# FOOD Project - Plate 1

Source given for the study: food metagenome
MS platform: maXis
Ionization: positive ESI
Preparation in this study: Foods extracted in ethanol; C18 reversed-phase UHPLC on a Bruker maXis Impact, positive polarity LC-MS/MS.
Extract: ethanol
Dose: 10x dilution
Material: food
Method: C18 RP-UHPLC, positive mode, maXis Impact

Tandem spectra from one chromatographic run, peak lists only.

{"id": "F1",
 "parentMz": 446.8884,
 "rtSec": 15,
 "peaks": [[365.1059, 100], [203.0525, 53], [381.0803, 31], [185.0422, 22], [366.1095, 5], [120.9669, 5]]}

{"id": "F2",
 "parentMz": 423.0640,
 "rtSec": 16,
 "peaks": [[365.1058, 100], [203.0534, 67], [185.0430, 25], [366.1088, 13]]}

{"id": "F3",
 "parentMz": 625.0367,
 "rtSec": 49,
 "peaks": [[622.0291, 100], [623.0320, 19], [540.0054, 10], [477.9887, 4]]}

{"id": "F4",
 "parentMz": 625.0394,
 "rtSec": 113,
 "peaks": [[622.0290, 100], [623.0317, 18], [540.0060, 11], [477.9901, 4]]}

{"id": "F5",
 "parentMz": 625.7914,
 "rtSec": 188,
 "peaks": [[623.0320, 100], [622.0287, 53], [624.0345, 17], [540.0065, 11], [541.0089, 9], [477.9877, 4]]}

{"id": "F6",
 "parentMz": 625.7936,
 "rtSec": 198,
 "peaks": [[623.0322, 100], [622.0284, 58], [624.0339, 19], [540.0079, 9], [541.0099, 9], [477.9878, 5], [558.0170, 4]]}

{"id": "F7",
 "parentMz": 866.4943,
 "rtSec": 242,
 "peaks": [[866.4899, 100], [866.3642, 3]]}

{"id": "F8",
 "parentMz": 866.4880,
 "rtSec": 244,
 "peaks": [[866.4899, 100], [866.2775, 1], [866.1690, 1]]}

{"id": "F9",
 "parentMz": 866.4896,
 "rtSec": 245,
 "peaks": [[866.4901, 100], [866.1978, 1]]}

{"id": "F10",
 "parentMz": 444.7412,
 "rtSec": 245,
 "peaks": [[398.3415, 100], [399.3458, 36], [396.3263, 15], [444.7445, 14], [129.0564, 9], [397.3292, 6], [85.0294, 5], [400.3504, 5], [147.0617, 5]]}

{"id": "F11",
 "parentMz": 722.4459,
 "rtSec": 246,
 "peaks": [[722.4478, 100], [720.4315, 9], [398.3389, 5]]}

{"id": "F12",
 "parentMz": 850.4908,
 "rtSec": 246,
 "peaks": [[850.5003, 100], [808.0176, 7]]}
